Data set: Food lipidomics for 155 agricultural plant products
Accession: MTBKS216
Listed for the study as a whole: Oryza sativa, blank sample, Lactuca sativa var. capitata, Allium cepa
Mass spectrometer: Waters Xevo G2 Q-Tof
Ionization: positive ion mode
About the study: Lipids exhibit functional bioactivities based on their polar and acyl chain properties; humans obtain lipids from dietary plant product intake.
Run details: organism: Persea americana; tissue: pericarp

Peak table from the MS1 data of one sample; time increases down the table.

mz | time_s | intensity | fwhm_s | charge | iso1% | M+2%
123.1191 | 72 | 9.6e2 | 7 | - | - | -
316.2347 | 72 | 9.1e2 | 7 | - | - | -
341.2476 | 72 | 7.7e2 | 9 | - | - | -
133.1030 | 72 | 7.2e2 | 8 | - | - | -
147.1191 | 72 | 6.6e2 | 9 | - | - | -
278.2187 | 72 | 6.1e2 | 8 | - | - | -
107.0859 | 72 | 6.0e2 | 9 | - | - | -
137.1333 | 72 | 5.6e2 | 17 | - | - | -
275.1991 | 74 | 1.7e3 | 10 | - | - | -
344.2818 | 74 | 8.9e2 | 6 | - | - | -
386.3259 | 74 | 7.0e2 | 7 | - | - | -
171.1521 | 74 | 6.9e2 | 16 | - | - | -
111.0847 | 74 | 6.7e2 | 11 | - | - | -
185.1551 | 74 | 4.9e2 | 15 | - | - | -
193.1233 | 74 | 4.7e2 | 19 | - | - | -
109.1002 | 76 | 5.8e2 | 10 | - | - | -
144.9850 | 77 | 5.4e2 | 18 | - | - | -
259.1918 | 78 | 1.1e3 | 7 | - | - | -
420.2641 | 78 | 8.4e2 | 15 | - | - | -
426.3231 | 78 | 4.9e2 | 16 | - | - | -
165.1656 | 78 | 4.5e2 | 7 | - | - | -
263.2383 | 79 | 2.2e3 | 8 | - | - | -
343.2624 | 79 | 2.1e3 | 5 | - | - | -
197.1185 | 79 | 8.8e2 | 7 | - | - | -
227.1983 | 79 | 6.1e2 | 8 | - | - | -
195.1745 | 79 | 5.6e2 | 6 | - | - | -
456.3379 | 79 | 4.5e2 | 9 | - | - | -
451.2363 | 81 | 1.7e3 | 9 | - | - | -
455.3492 | 81 | 1.2e3 | 10 | - | - | -
171.1476 | 81 | 8.9e2 | 15 | - | - | -
445.3400 | 81 | 6.0e2 | 7 | - | - | -
412.2993 | 83 | 1.9e3 | 11 | - | - | -
228.1949 | 83 | 1.3e3 | 10 | - | - | -
169.1281 | 83 | 7.1e2 | 6 | - | - | -
357.3009 | 83 | 6.2e2 | 6 | - | - | -
472.3475 | 83 | 5.4e2 | 13 | - | - | -
307.2241 | 85 | 1.9e3 | 5 | - | - | -
201.1639 | 85 | 6.4e2 | 12 | - | - | -
328.2851 | 85 | 5.7e2 | 6 | - | - | -
183.1402 | 85 | 5.4e2 | 7 | - | - | -
255.2327 | 86 | 5.7e2 | 11 | - | - | -
197.1479 | 86 | 5.5e2 | 4 | - | - | -
315.2711 | 87 | 1.7e3 | 10 | - | - | -
318.2470 | 87 | 1.2e3 | 3 | - | - | -
407.2188 | 87 | 1.2e3 | 7 | - | - | -
231.2097 | 87 | 9.4e2 | 8 | - | - | -
311.2442 | 87 | 8.4e2 | 10 | - | - | -
261.2228 | 87 | 8.2e2 | 15 | - | - | -
268.2384 | 87 | 7.7e2 | 5 | - | - | -
144.9832 | 87 | 7.5e2 | 18 | - | - | -
319.2222 | 87 | 6.9e2 | 17 | - | - | -
428.3326 | 88 | 1.3e3 | 7 | - | - | -
135.1171 | 89 | 1.1e3 | 7 | - | - | -
199.1724 | 89 | 5.8e2 | 6 | - | - | -
213.1825 | 89 | 5.0e2 | 17 | - | - | -
494.3286 | 91 | 1.2e3 | 5 | - | - | -
261.2442 | 91 | 6.3e2 | 8 | - | - | -
280.2317 | 91 | 5.2e2 | 6 | - | - | -
532.3497 | 92 | 1.6e3 | 5 | - | - | -
317.2090 | 92 | 1.6e3 | 6 | - | - | -
269.2092 | 92 | 1.5e3 | 3 | - | - | -
537.3118 | 92 | 9.9e2 | 3 | - | - | -
142.9421 | 92 | 5.3e2 | 2 | - | - | -
149.9324 | 93 | 1.8e3 | 71 | - | - | -
114.0929 | 93 | 9.8e2 | 34 | - | - | -
375.3092 | 93 | 6.7e2 | 6 | - | - | -
533.3525 | 93 | 6.7e2 | 3 | - | - | -
129.1006 | 93 | 5.9e2 | 4 | - | - | -
312.2461 | 93 | 5.7e2 | 2 | - | - | -
424.3078 | 93 | 4.6e2 | 3 | - | - | -
319.2154 | 93 | 1.3e3 | 2 | - | - | -
144.9873 | 93 | 5.1e2 | 7 | - | - | -
437.2883 | 94 | 7.2e2 | 6 | - | - | -
537.2890 | 94 | 6.4e2 | 5 | - | - | -
382.3103 | 94 | 6.0e2 | 4 | - | - | -
328.2795 | 94 | 6.0e2 | 8 | - | - | -
297.2414 | 94 | 2.2e3 | 4 | - | - | -
315.2736 | 94 | 1.5e3 | 6 | - | - | -
423.3098 | 94 | 1.2e3 | 5 | - | - | -
195.1365 | 94 | 4.6e2 | 5 | - | - | -
522.3477 | 94 | 8.3e2 | 4 | - | - | -
328.2851 | 94 | 7.2e2 | 5 | - | - | -
455.3447 | 94 | 5.4e2 | 5 | - | - | -
474.3435 | 95 | 8.8e2 | 5 | - | - | -
634.4618 | 95 | 4.6e2 | 2 | - | - | -
197.1931 | 95 | 4.3e2 | 5 | - | - | -
397.2945 | 95 | 1.9e3 | 6 | - | - | -
301.2541 | 95 | 9.3e2 | 5 | - | - | -
171.1522 | 95 | 8.3e2 | 9 | - | - | -
456.3481 | 95 | 6.2e2 | 3 | - | - | -
111.1152 | 95 | 4.4e2 | 4 | - | - | -
377.2674 | 97 | 2.4e3 | 4 | - | - | -
421.2954 | 97 | 2.3e3 | 6 | - | - | -
304.2857 | 97 | 1.7e3 | 4 | - | - | -
247.2062 | 97 | 1.6e3 | 4 | - | - | -
415.3179 | 97 | 1.5e3 | 5 | - | - | -
426.3092 | 97 | 7.9e2 | 6 | - | - | -
109.1040 | 97 | 6.1e2 | 7 | - | - | -
151.1475 | 97 | 5.7e2 | 4 | - | - | -
382.3005 | 97 | 4.9e2 | 6 | - | - | -
299.2377 | 97 | 2.4e3 | 5 | - | - | -
121.1030 | 97 | 1.3e3 | 4 | - | - | -
234.2274 | 97 | 1.1e3 | 4 | - | - | -
339.2858 | 97 | 1.1e3 | 5 | - | - | -
381.3032 | 97 | 1.1e3 | 8 | - | - | -
321.2780 | 97 | 1.0e3 | 4 | - | - | -
532.3392 | 97 | 8.0e2 | 5 | - | - | -
137.1333 | 97 | 7.1e2 | 5 | - | - | -
303.2701 | 97 | 6.8e2 | 6 | - | - | -
399.3072 | 97 | 5.9e2 | 7 | - | - | -
118.0901 | 97 | 5.9e2 | 5 | - | - | -
281.2229 | 97 | 5.8e2 | 4 | - | - | -
135.1179 | 98 | 1.4e3 | 6 | - | - | -
149.1338 | 98 | 1.0e3 | 3 | - | - | -
281.2469 | 98 | 6.5e2 | 6 | - | - | -
302.2685 | 99 | 1.4e3 | 7 | - | - | -
249.2236 | 99 | 1.1e3 | 7 | - | - | -
279.2275 | 99 | 6.3e2 | 6 | - | - | -
291.2366 | 99 | 5.5e2 | 3 | - | - | -
249.2203 | 100 | 1.2e3 | 6 | - | - | -
327.2491 | 100 | 9.3e2 | 5 | - | - | -
307.2205 | 101 | 1.1e3 | 4 | - | - | -
285.2418 | 101 | 1.1e3 | 6 | - | - | -
428.3030 | 101 | 6.7e2 | 4 | - | - | -
319.2884 | 101 | 4.4e2 | 4 | - | - | -
333.2409 | 101 | 2.1e3 | 5 | - | - | -
291.2230 | 101 | 5.8e2 | 4 | - | - | -
433.2572 | 102 | 1.9e3 | 3 | - | - | -
203.1814 | 102 | 1.8e3 | 6 | - | - | -
300.2923 | 102 | 8.1e2 | 3 | - | - | -
273.2197 | 102 | 7.6e2 | 4 | - | - | -
127.1111 | 103 | 4.5e2 | 7 | - | - | -
190.9578 | 103 | 1.7e3 | 61 | - | - | -
538.3553 | 103 | 1.2e3 | 3 | - | - | -
228.2325 | 103 | 9.7e2 | 2 | - | - | -
300.2867 | 103 | 7.0e2 | 2 | - | - | -
171.1440 | 103 | 5.7e2 | 3 | - | - | -
295.2326 | 103 | 5.0e2 | 5 | - | - | -
170.1257 | 103 | 9.7e2 | 3 | - | - | -
608.2720 | 103 | 4.4e2 | 2 | - | - | -
411.2666 | 103 | 1.1e3 | 3 | - | - | -
608.2530 | 103 | 4.9e2 | 1 | - | - | -
609.2651 | 104 | 6.2e2 | 6 | - | - | -
267.2269 | 104 | 5.9e2 | 3 | - | - | -
317.2421 | 104 | 4.7e2 | 8 | - | - | -
227.2060 | 104 | 4.6e2 | 4 | - | - | -
340.3938 | 104 | 4.4e2 | 3 | - | - | -
856.4957 | 104 | 4.4e2 | 3 | - | - | -
321.2383 | 104 | 5.4e2 | 3 | - | - | -
412.3044 | 104 | 4.6e2 | 4 | - | - | -
199.1677 | 104 | 1.0e3 | 2 | - | - | -
504.3227 | 104 | 9.6e2 | 2 | - | - | -
361.2746 | 104 | 7.2e2 | 3 | - | - | -
170.1303 | 105 | 1.2e3 | 3 | - | - | -
149.1335 | 105 | 5.7e2 | 4 | - | - | -
393.2629 | 105 | 1.5e3 | 4 | - | - | -
479.2957 | 105 | 9.9e2 | 2 | - | - | -
142.9360 | 105 | 4.5e2 | 2 | - | - | -
353.2677 | 105 | 1.7e3 | 3 | - | - | -
310.2436 | 105 | 5.3e2 | 2 | - | - | -
139.1178 | 105 | 4.3e2 | 2 | - | - | -
269.2454 | 106 | 1.7e3 | 3 | - | - | -
327.3396 | 106 | 9.3e2 | 3 | 1 | 23 | -
170.1339 | 106 | 7.3e2 | 3 | - | - | -
319.2600 | 106 | 6.0e2 | 3 | - | - | -
319.2273 | 106 | 8.0e2 | 5 | - | - | -
496.3486 | 106 | 6.2e2 | 2 | - | - | -
313.2579 | 106 | 6.1e2 | 4 | - | - | -
279.2326 | 107 | 2.4e3 | 4 | 1 | 23 | -
399.3094 | 107 | 8.0e2 | 3 | - | - | -
315.2356 | 107 | 7.7e2 | 4 | - | - | -
411.3028 | 107 | 4.9e2 | 2 | - | - | -
375.2585 | 107 | 4.7e2 | 4 | - | - | -
319.2169 | 107 | 4.6e2 | 6 | - | - | -
171.1483 | 107 | 1.0e3 | 5 | - | - | -
433.2539 | 108 | 9.1e2 | 4 | - | - | -
316.2378 | 108 | 5.7e2 | 6 | - | - | -
274.1550 | 108 | 5.6e2 | 2 | - | - | -
142.9393 | 108 | 6.0e2 | 4 | - | - | -
365.2043 | 108 | 5.0e2 | 3 | - | - | -
144.9808 | 110 | 6.6e2 | 7 | - | - | -
345.2755 | 110 | 5.7e2 | 8 | - | - | -
213.1840 | 110 | 4.6e2 | 6 | - | - | -
151.1482 | 111 | 2.5e3 | 7 | - | - | -
360.3130 | 111 | 2.5e3 | 8 | - | - | -
545.3456 | 111 | 2.4e3 | 9 | - | - | -
123.1172 | 111 | 2.4e3 | 6 | - | - | -
109.1023 | 111 | 2.0e3 | 7 | - | - | -
518.3309 | 111 | 1.7e3 | 9 | - | - | -
121.1047 | 111 | 1.2e3 | 8 | - | - | -
458.3509 | 111 | 7.7e2 | 10 | - | - | -
471.2045 | 111 | 4.7e2 | 5 | - | - | -
386.2891 | 113 | 2.0e3 | 8 | - | - | -
388.3462 | 113 | 1.1e3 | 7 | - | - | -
257.2295 | 113 | 8.0e2 | 10 | - | - | -
111.1168 | 113 | 7.0e2 | 7 | - | - | -
334.2383 | 115 | 5.2e2 | 8 | - | - | -
309.2419 | 117 | 2.3e3 | 9 | - | - | -
301.2506 | 117 | 1.2e3 | 6 | 1 | 18 | -
476.2769 | 117 | 9.0e2 | 3 | - | - | -
369.2600 | 117 | 5.9e2 | 6 | - | - | -
428.3383 | 117 | 4.3e2 | 3 | - | - | -
253.2524 | 117 | 1.8e3 | 2 | - | - | -
419.2802 | 117 | 7.7e2 | 8 | - | - | -
621.2697 | 117 | 4.9e2 | 3 | - | - | -
599.5146 | 117 | 1.6e3 | 2 | 1 | 34 | -
299.2555 | 117 | 1.2e3 | 7 | - | - | -
391.2429 | 117 | 9.2e2 | 6 | - | - | -
583.5477 | 117 | 6.4e2 | 2 | - | - | -
169.1251 | 117 | 6.0e2 | 1 | - | - | -
349.2377 | 117 | 6.0e2 | 2 | - | - | -
142.9359 | 117 | 4.4e2 | 3 | - | - | -
289.2745 | 118 | 2.3e3 | 2 | - | - | -
359.2568 | 118 | 1.5e3 | 2 | - | - | -
379.2860 | 118 | 5.6e2 | 11 | - | - | -
306.2988 | 118 | 5.4e2 | 3 | - | - | -
504.3166 | 118 | 4.6e2 | 5 | - | - | -
353.2711 | 118 | 1.3e3 | 2 | - | - | -
323.2555 | 118 | 8.3e2 | 3 | - | - | -
359.2532 | 118 | 1.4e3 | 2 | - | - | -
235.2452 | 118 | 6.3e2 | 3 | - | - | -
303.2721 | 118 | 5.0e2 | 2 | - | - | -
317.2515 | 118 | 4.7e2 | 3 | - | - | -
219.2085 | 118 | 4.5e2 | 3 | - | - | -
226.1820 | 118 | 4.4e2 | 4 | - | - | -
170.1285 | 118 | 2.0e3 | 40 | - | - | -
281.2476 | 118 | 9.5e2 | 2 | - | - | -
279.1590 | 118 | 5.7e2 | 2 | - | - | -
399.2521 | 119 | 1.2e3 | 1 | - | - | -
319.2813 | 119 | 9.4e2 | 3 | - | - | -
623.5263 | 119 | 7.1e2 | 2 | - | - | -
322.2802 | 119 | 6.3e2 | 3 | - | - | -
480.3099 | 119 | 5.9e2 | 4 | - | - | -
384.3210 | 119 | 5.2e2 | 2 | - | - | -
299.2380 | 119 | 2.0e3 | 3 | - | - | -
342.2628 | 119 | 9.9e2 | 2 | - | - | -
294.2423 | 119 | 7.1e2 | 2 | - | - | -
336.2530 | 119 | 1.0e3 | 2 | - | - | -
199.1694 | 119 | 6.8e2 | 16 | - | - | -
339.2896 | 119 | 5.3e2 | 3 | - | - | -
144.9839 | 119 | 5.3e2 | 8 | - | - | -
398.3247 | 119 | 4.7e2 | 2 | - | - | -
336.3145 | 119 | 4.6e2 | 3 | - | - | -
309.2453 | 119 | 1.5e3 | 2 | - | - | -
393.2804 | 119 | 1.1e3 | 2 | - | - | -
171.1512 | 119 | 1.1e3 | 9 | - | - | -
321.2795 | 119 | 9.0e2 | 4 | - | - | -
376.2626 | 119 | 6.1e2 | 3 | - | - | -
172.1331 | 119 | 4.5e2 | 2 | - | - | -
496.3375 | 120 | 5.6e2 | 1 | - | - | -
523.3574 | 120 | 2.1e3 | 3 | 1 | 38 | -
351.2528 | 120 | 1.1e3 | 1 | - | - | -
142.9373 | 120 | 4.7e2 | 2 | - | - | -
379.2877 | 120 | 4.5e2 | 2 | - | - | -
228.1968 | 120 | 2.0e3 | 59 | - | - | -
283.2600 | 120 | 5.1e2 | 4 | - | - | -
452.2994 | 121 | 8.9e2 | 2 | - | - | -
392.2795 | 121 | 8.3e2 | 3 | - | - | -
227.2006 | 121 | 4.5e2 | 2 | - | - | -
391.2791 | 122 | 5.9e2 | 2 | - | - | -
121.1223 | 122 | 5.8e2 | 4 | - | - | -
424.3471 | 122 | 5.0e2 | 3 | - | - | -
372.3100 | 122 | 5.2e2 | 3 | - | - | -
279.1683 | 122 | 4.9e2 | 2 | - | - | -
318.2961 | 122 | 4.3e2 | 1 | - | - | -
195.1289 | 123 | 5.9e2 | 7 | - | - | -
395.2779 | 123 | 5.4e2 | 5 | - | - | -
281.2451 | 124 | 2.4e3 | 4 | - | - | -
263.2362 | 124 | 9.2e2 | 9 | - | - | -
321.2757 | 125 | 2.3e3 | 8 | - | - | -
197.1496 | 125 | 1.2e3 | 6 | - | - | -
171.1459 | 125 | 9.3e2 | 20 | - | - | -
220.2150 | 125 | 6.3e2 | 5 | - | - | -
151.1506 | 125 | 6.0e2 | 6 | - | - | -
118.0901 | 125 | 5.4e2 | 9 | - | - | -
443.1798 | 125 | 4.4e2 | 7 | - | - | -
402.3214 | 127 | 2.6e3 | 7 | - | - | -
729.5251 | 127 | 2.2e3 | 7 | - | - | -
257.2254 | 127 | 2.1e3 | 5 | - | - | -
412.3332 | 127 | 6.7e2 | 15 | - | - | -
413.3146 | 127 | 5.8e2 | 17 | - | - | -
251.2372 | 129 | 2.5e3 | 9 | - | - | -
430.3457 | 129 | 1.5e3 | 9 | - | - | -
384.3092 | 129 | 1.5e3 | 11 | - | - | -
135.1163 | 129 | 7.3e2 | 9 | - | - | -
458.3514 | 129 | 6.2e2 | 8 | - | - | -
235.2417 | 133 | 6.6e2 | 10 | - | - | -
179.0735 | 134 | 4.6e2 | 14 | - | - | -
257.2252 | 136 | 2.1e3 | 16 | - | - | -
161.1335 | 136 | 1.8e3 | 7 | - | - | -
113.0597 | 136 | 1.5e3 | 12 | - | - | -
147.1172 | 136 | 1.4e3 | 7 | - | - | -
179.1433 | 136 | 1.3e3 | 7 | - | - | -
170.1312 | 136 | 1.3e3 | 14 | - | - | -
137.1336 | 136 | 1.1e3 | 7 | - | - | -
235.1700 | 136 | 1.1e3 | 7 | - | - | -
169.1253 | 136 | 6.1e2 | 16 | - | - | -
755.5430 | 138 | 2.0e3 | 7 | - | - | -
359.2568 | 138 | 1.9e3 | 9 | - | - | -
175.1474 | 138 | 1.8e3 | 9 | - | - | -
386.3245 | 142 | 2.3e3 | 8 | - | - | -
393.2453 | 142 | 9.8e2 | 12 | - | - | -
256.2639 | 145 | 1.8e3 | 8 | - | - | -
171.1403 | 145 | 6.0e2 | 14 | - | - | -
173.1369 | 147 | 1.1e3 | 24 | - | - | -
420.2591 | 149 | 2.5e3 | 6 | - | - | -
221.1893 | 149 | 2.5e3 | 8 | - | - | -
123.1173 | 149 | 2.4e3 | 8 | - | - | -
193.1599 | 149 | 2.3e3 | 6 | - | - | -
137.1336 | 149 | 1.9e3 | 8 | - | - | -
165.1279 | 149 | 1.8e3 | 10 | - | - | -
151.1138 | 149 | 1.7e3 | 6 | - | - | -
219.1740 | 149 | 1.4e3 | 12 | - | - | -
149.0959 | 149 | 8.1e2 | 12 | - | - | -
127.1141 | 149 | 7.0e2 | 10 | - | - | -
167.1423 | 149 | 6.8e2 | 12 | - | - | -
141.1285 | 149 | 4.3e2 | 18 | - | - | -
760.5797 | 151 | 2.6e3 | 12 | - | - | -
205.1961 | 151 | 1.8e3 | 10 | - | - | -
769.6120 | 151 | 1.8e3 | 10 | - | - | -
421.2566 | 151 | 1.6e3 | 8 | - | - | -
427.3562 | 151 | 1.2e3 | 19 | - | - | -
111.1177 | 151 | 1.1e3 | 10 | - | - | -
129.1033 | 153 | 9.4e2 | 22 | - | - | -
602.4267 | 157 | 2.0e3 | 7 | - | - | -
344.3209 | 157 | 1.2e3 | 10 | - | - | -
682.4827 | 157 | 1.1e3 | 16 | - | - | -
171.1467 | 157 | 6.4e2 | 12 | - | - | -
228.1986 | 159 | 1.4e3 | 19 | - | - | -
584.4151 | 159 | 1.3e3 | 12 | - | - | -
118.0870 | 159 | 1.2e3 | 19 | - | - | -
371.0948 | 159 | 7.8e2 | 16 | - | - | -
271.2650 | 159 | 5.0e2 | 16 | - | - | -
431.3514 | 159 | 5.0e2 | 7 | - | - | -
271.2782 | 160 | 7.0e2 | 10 | - | - | -
594.2704 | 160 | 5.2e2 | 6 | - | - | -
682.4946 | 160 | 4.6e2 | 14 | - | - | -
371.1014 | 161 | 9.6e2 | 27 | - | - | -
347.2935 | 163 | 2.5e3 | 13 | - | - | -
483.3791 | 163 | 2.2e3 | 10 | - | - | -
456.3728 | 163 | 1.3e3 | 12 | - | - | -
123.1174 | 163 | 8.8e2 | 10 | - | - | -
137.1326 | 163 | 7.9e2 | 6 | - | - | -
1106.6129 | 163 | 4.6e2 | 14 | - | - | -
394.2958 | 165 | 9.3e2 | 12 | - | - | -
415.3571 | 167 | 1.5e3 | 10 | - | - | -
163.1362 | 167 | 4.9e2 | 12 | - | - | -
170.1259 | 169 | 9.8e2 | 14 | - | - | -
326.3122 | 169 | 8.6e2 | 6 | - | - | -
285.2968 | 171 | 1.6e3 | 3 | - | - | -
384.3457 | 171 | 1.5e3 | 15 | - | - | -
423.3434 | 171 | 4.5e2 | 9 | - | - | -
147.9325 | 172 | 2.1e3 | 88 | - | - | -
648.4794 | 172 | 5.7e2 | 3 | - | - | -
190.9553 | 172 | 1.4e3 | 4 | - | - | -
382.3180 | 172 | 8.2e2 | 2 | - | - | -
199.1783 | 172 | 4.6e2 | 3 | - | - | -
381.3098 | 172 | 2.6e3 | 2 | - | - | -
301.2534 | 172 | 1.6e3 | 5 | - | - | -
389.2613 | 172 | 1.2e3 | 3 | - | - | -
171.1502 | 172 | 8.4e2 | 13 | - | - | -
142.9399 | 172 | 6.4e2 | 20 | - | - | -
593.2828 | 172 | 5.8e2 | 4 | - | - | -
235.1695 | 172 | 4.9e2 | 15 | - | - | -
602.4283 | 172 | 2.4e3 | 10 | - | - | -
664.4824 | 172 | 5.9e2 | 6 | - | - | -
399.3232 | 172 | 5.8e2 | 2 | - | - | -
764.5495 | 172 | 5.2e2 | 2 | - | - | -
467.3719 | 173 | 2.4e3 | 3 | - | - | -
379.2856 | 173 | 1.3e3 | 9 | - | - | -
299.2356 | 173 | 1.2e3 | 2 | 1 | 17 | -
363.2779 | 173 | 6.4e2 | 4 | - | - | -
624.4809 | 173 | 6.2e2 | 13 | - | - | -
489.3496 | 173 | 5.0e2 | 1 | - | - | -
603.4239 | 173 | 4.9e2 | 4 | - | - | -
285.2587 | 173 | 1.2e3 | 3 | - | - | -
121.1210 | 173 | 6.6e2 | 21 | - | - | -
603.4421 | 173 | 4.6e2 | 4 | - | - | -
319.2624 | 173 | 1.2e3 | 11 | - | - | -
438.3460 | 173 | 7.8e2 | 4 | - | - | -
432.3701 | 173 | 1.7e3 | 7 | - | - | -
477.3619 | 173 | 7.8e2 | 5 | - | - | -
299.2300 | 173 | 4.9e2 | 7 | - | - | -
277.2527 | 174 | 2.0e3 | 4 | - | - | -
147.9289 | 174 | 1.4e3 | 4 | - | - | -
114.0944 | 174 | 7.8e2 | 9 | - | - | -
333.2395 | 174 | 6.0e2 | 6 | - | - | -
377.2630 | 175 | 1.6e3 | 7 | - | - | -
401.2623 | 175 | 1.1e3 | 3 | - | - | -
417.3414 | 175 | 1.0e3 | 5 | - | - | -
171.1499 | 175 | 1.0e3 | 10 | - | - | -
229.1971 | 175 | 7.3e2 | 9 | - | - | -
279.2689 | 175 | 7.1e2 | 5 | - | - | -
173.1350 | 175 | 6.8e2 | 3 | - | - | -
403.2804 | 175 | 5.7e2 | 9 | - | - | -
478.3596 | 175 | 4.5e2 | 4 | - | - | -
382.3296 | 176 | 2.2e3 | 4 | - | - | -
377.2698 | 176 | 1.6e3 | 7 | - | - | -
426.3579 | 176 | 1.1e3 | 6 | - | - | -
459.3778 | 176 | 8.6e2 | 8 | - | - | -
